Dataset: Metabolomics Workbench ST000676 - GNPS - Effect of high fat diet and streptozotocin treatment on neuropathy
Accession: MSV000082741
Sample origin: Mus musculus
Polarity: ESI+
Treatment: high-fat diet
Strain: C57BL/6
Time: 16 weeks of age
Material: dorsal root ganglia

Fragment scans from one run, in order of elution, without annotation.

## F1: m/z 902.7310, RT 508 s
184.0721/7 652.6600/2
653.6660/2 717.6741/14
814.7087/4 844.6787/100
902.7233/53

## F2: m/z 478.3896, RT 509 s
88.1132/98 355.4009/4
478.3837/100

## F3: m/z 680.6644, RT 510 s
381.3006/3 383.1422/2
383.3138/20 407.3155/28
409.3322/3 439.2027/4
495.2646/20 551.3279/23
575.5022/28 607.3892/31
662.6459/2 663.4526/100
680.6636/18

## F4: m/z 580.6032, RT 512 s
59.0637/7 268.3018/9
284.2939/3 286.3114/3
301.1397/58 302.1445/51
312.3172/6 324.3217/2
340.3508/2 517.4727/6
522.5574/37 548.5679/4
562.5825/14 563.5613/7
580.6080/100

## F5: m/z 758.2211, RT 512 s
147.0648/2 184.0704/1
207.0320/1 221.0837/3
281.0503/14 295.1064/1
326.9665/2 341.0182/6
355.0698/4 415.0364/4
429.0880/7 503.1056/11
755.7988/1 758.2208/100

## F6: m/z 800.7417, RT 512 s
264.2746/4 522.5953/100
590.5890/3 602.5706/3
602.6001/6 620.6027/4
620.6279/2 638.6173/2
638.6384/5 782.6497/13
800.7307/15

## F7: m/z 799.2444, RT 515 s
59.0635/6 59.0687/1
149.0172/4 265.2742/2
391.2845/22 392.2773/7
392.2976/28 520.5806/2
618.6190/7 780.6710/9
781.6589/6 781.6796/16
799.2379/100

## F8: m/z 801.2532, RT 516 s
59.0616/4 184.0756/34
522.5550/70 522.5844/48
522.6027/11 523.5602/26
523.5930/19 602.5784/9
639.5994/9 661.6337/6
782.6492/44 783.6570/20
801.2482/100

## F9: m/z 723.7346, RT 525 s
59.0625/3 495.2772/5
551.3307/7 579.3568/4
580.3561/3 607.3878/11
607.4153/2 625.4905/3
663.4470/58 664.4544/4
706.5046/100 706.7022/2
723.7247/8

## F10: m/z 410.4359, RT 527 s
71.0831/2 88.1126/3
132.1431/12 149.0182/7
150.0213/5 151.0232/2
280.3012/19 281.3118/3
282.3172/7 328.3594/62
393.2917/22 410.4348/100

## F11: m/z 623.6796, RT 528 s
88.1131/14 536.5750/100
623.6806/40

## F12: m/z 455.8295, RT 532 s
86.0974/3 321.2094/100
367.3701/3 407.3062/9
407.3241/11 407.3443/5
414.2573/5 455.8347/46

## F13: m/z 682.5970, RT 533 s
239.2411/1 265.2523/1
381.2989/1 383.3141/20
409.3301/29 411.3426/1
440.1937/1 441.2084/1
495.2571/1 496.2601/1
496.2804/1 497.2718/3
549.4735/1 553.3370/4
577.5214/31 608.3994/2
609.3963/5 609.4332/1
646.6625/1 664.4429/1
664.6533/4 664.6802/2
665.4578/25 682.5920/100

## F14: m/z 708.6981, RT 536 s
59.0629/8 263.2322/1
264.2697/1 265.2525/1
407.3139/4 409.3314/22
411.3474/7 435.3470/6
437.3600/1 575.5022/6
603.5300/20 632.6309/3
650.6471/1 663.4523/1
706.4274/1 708.6937/100

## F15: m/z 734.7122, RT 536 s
184.0733/44 263.2360/5
339.2944/2 409.3268/4
435.3465/77 437.3616/72
463.3791/12 489.3894/6
547.4582/3 547.4839/5
573.4920/9 601.5179/100
629.5503/5 676.6649/3
717.6003/12

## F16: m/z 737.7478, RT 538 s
59.0638/1 88.1125/11
179.0073/2 180.0053/2
184.0703/1 431.2718/7
432.2775/2 437.3596/3
452.5254/3 468.2373/1
579.5334/10 594.4072/1
602.5995/2 603.5371/3
604.5138/4 632.6348/9
636.6395/3 636.6725/1
650.6458/29 702.5729/12
702.6396/2 720.5217/52
720.5799/2 720.6051/3
720.6733/4 737.7474/100

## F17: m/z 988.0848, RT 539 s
184.0709/3 452.5183/100
872.7085/32 900.7180/9
900.7578/3 988.0951/32

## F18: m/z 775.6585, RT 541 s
59.0616/62 184.0663/31
184.0760/49 185.0782/29
221.0820/45 223.0835/16
282.0651/25 295.1029/20
338.2966/16 339.2887/66
339.3072/20 340.2969/74
369.1263/19 370.1130/38
372.1134/21 390.2585/39
445.1981/46 445.2237/14
452.5192/59 634.5152/16
634.5775/27 660.6083/22
674.6139/39 674.6578/39
677.5549/27 688.7092/28
715.4326/94 715.4630/100
715.4872/70 715.6370/23
732.4876/18 757.6826/18
758.2654/18

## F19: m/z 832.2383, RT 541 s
147.0646/1 184.0716/2
207.0291/1 221.0839/3
266.9988/1 281.0526/6
295.1018/1 326.9669/1
341.0078/1 341.0222/1
355.0707/17 400.9898/2
415.0403/3 426.4123/1
429.0869/3 489.0600/1
503.1068/3 577.1224/1
647.5704/1 647.6003/2
689.6517/1 690.6475/13
691.6568/8 773.5129/1
832.2376/100

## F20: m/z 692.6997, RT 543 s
59.0632/5 301.1418/24
302.1415/14 413.2642/53
414.2654/80 414.4443/7
577.5171/65 634.6302/12
647.4361/2 647.4487/3
675.5430/4 675.6850/5
692.7008/100

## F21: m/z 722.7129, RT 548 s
59.0631/22 60.0666/4
88.1130/3 89.0581/3
133.0882/9 291.2211/8
398.2750/10 398.3038/4
421.3355/46 423.3473/33
425.3527/11 425.3728/17
495.2643/4 551.3541/6
579.3735/4 581.5192/4
581.5472/6 603.5320/52
607.5253/5 607.5557/19
607.5777/11 617.5492/11
663.4454/27 664.6354/6
664.6783/21 676.7410/5
687.6179/8 704.6589/3
704.7130/5 705.4879/14
705.5067/24 705.7046/7
720.2123/13 722.7174/100

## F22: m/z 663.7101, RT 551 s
327.0775/5 383.1376/9
439.2037/30 495.2647/97
551.3279/78 564.6240/2
576.6098/10 607.3868/100

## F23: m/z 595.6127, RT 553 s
280.3035/2 282.3120/10
296.2911/2 297.2948/3
298.3134/23 316.2879/2
317.1052/3 317.1215/10
317.1444/1 535.5590/6
535.5884/1 537.5812/2
548.5724/35 548.5966/6
577.5098/1 577.5403/1
577.6353/3 578.5644/10
578.5864/2 578.6161/3
595.6100/100

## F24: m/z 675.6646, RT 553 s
281.2834/2 360.3508/34
638.5858/3 640.6264/100
641.6862/3 642.0852/3
642.2898/7 642.6666/16
658.6384/7 675.6652/9

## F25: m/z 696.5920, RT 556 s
132.1394/1 339.2893/13
397.3663/17 581.5334/2
661.6076/36 679.6263/4
696.5967/100

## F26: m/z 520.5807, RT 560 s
59.0607/1 133.0851/1
242.2760/2 270.3174/11
466.5245/1 503.2930/1
503.3164/3 503.3396/1
520.5831/100

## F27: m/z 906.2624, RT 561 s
147.0673/1 207.0329/1
221.0840/3 248.9795/1
266.9978/1 281.0503/4
341.0217/5 355.0696/12
369.1276/1 400.9894/1
415.0388/1 415.0624/1
429.0913/17 503.1032/2
562.5665/1 580.5610/1
603.5186/1 651.1440/1
818.7961/5 889.2075/2
900.7562/2 906.2537/100

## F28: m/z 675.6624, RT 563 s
360.3513/15 640.6272/100
658.6381/3 675.6652/15

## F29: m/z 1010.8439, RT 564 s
239.2348/1 264.2677/4
311.2589/2 313.2733/5
373.2672/2 383.2807/2
401.2886/5 546.5189/2
549.4932/5 551.4968/2
574.5416/3 574.5639/5
575.4918/2 577.5223/2
592.5629/12 594.5891/1
602.5986/2 610.5795/3
620.5906/2 975.7762/1
992.8497/65 1010.8400/100

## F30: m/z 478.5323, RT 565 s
88.1128/100 478.5331/90

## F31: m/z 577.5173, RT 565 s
59.0629/1 69.0734/1
95.0866/1 197.0784/5
239.2334/1 265.2453/2
281.1559/1 282.1660/1
298.3394/1 298.3577/1
299.3434/1 413.2628/1
413.2741/1 441.3162/1
545.5411/1 559.5486/2
559.5927/2 577.5161/100

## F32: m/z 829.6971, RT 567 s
59.0622/2 184.0715/3
340.2949/3 393.3907/1
422.3955/1 480.5275/1
480.5548/7 481.5527/1
547.2404/2 550.6259/1
551.6214/2 551.6491/2
577.5111/2 631.6215/4
633.6431/1 646.4675/1
648.6443/1 649.6376/2
675.6229/2 688.6245/1
688.6653/1 742.4640/2
742.5096/2 769.4442/1
769.5015/2 769.5361/2
794.5801/1 796.6312/10
796.6769/4 811.5794/1
811.6799/13 811.7131/2
811.8347/2 812.6553/1
812.6916/2 829.7006/100

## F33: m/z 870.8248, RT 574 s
480.5499/100 592.6390/30
870.8228/12

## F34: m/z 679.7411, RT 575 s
88.1133/11 592.6376/100
679.7431/26

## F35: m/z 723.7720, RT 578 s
59.0614/3 132.1380/58
425.3981/3 495.2593/8
551.3091/12 592.6298/3
603.5045/4 607.3768/10
607.4290/2 608.5479/3
663.4451/58 664.4446/3
689.6412/7 706.4557/3
706.4857/6 723.7659/100

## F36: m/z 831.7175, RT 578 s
59.0643/5 184.0716/2
338.3748/1 395.4174/1
440.4817/7 440.5175/1
441.4776/2 441.4992/1
480.5342/1 482.5676/1
592.6487/1 603.5253/2
648.5129/1 651.6510/3
690.6378/4 690.6777/1
729.6447/3 730.6207/1
744.7581/2 813.7819/2
831.7167/100

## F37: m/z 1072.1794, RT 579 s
479.0214/3 480.5478/100
1072.1821/26

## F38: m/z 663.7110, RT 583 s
88.1132/6 327.0778/6
383.1370/15 439.2025/32
495.2638/91 548.6132/4
551.3254/100 576.6086/80
576.6517/3 607.3886/99
617.6761/6 645.6793/5
663.7150/54

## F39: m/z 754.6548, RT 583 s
81.0713/8 95.0801/16
191.1772/4 252.2640/13
264.2657/87 328.3257/5
409.3724/28 409.3988/39
467.4026/24 481.4189/49
495.4390/12 495.4579/12
509.4576/25 523.4505/19
523.4698/32 537.4759/64
571.4807/20 573.5907/53
574.5693/100 576.5514/13
576.5734/7 592.5692/51
613.5641/21 656.5749/28
695.4656/7 736.7484/52

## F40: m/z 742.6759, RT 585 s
441.3727/2 455.2254/2
467.4041/10 467.4242/1
468.4139/23 469.4117/16
469.4398/2 496.4428/11
497.4430/6 523.4589/6
524.4705/7 525.4561/2
525.4871/10 552.5009/7
552.5220/2 553.4964/4
553.5121/1 553.5219/1
601.5005/2 601.5361/2
627.5259/11 627.5646/1
684.6625/5 707.5062/3
707.5859/2 725.5361/1
742.6812/100
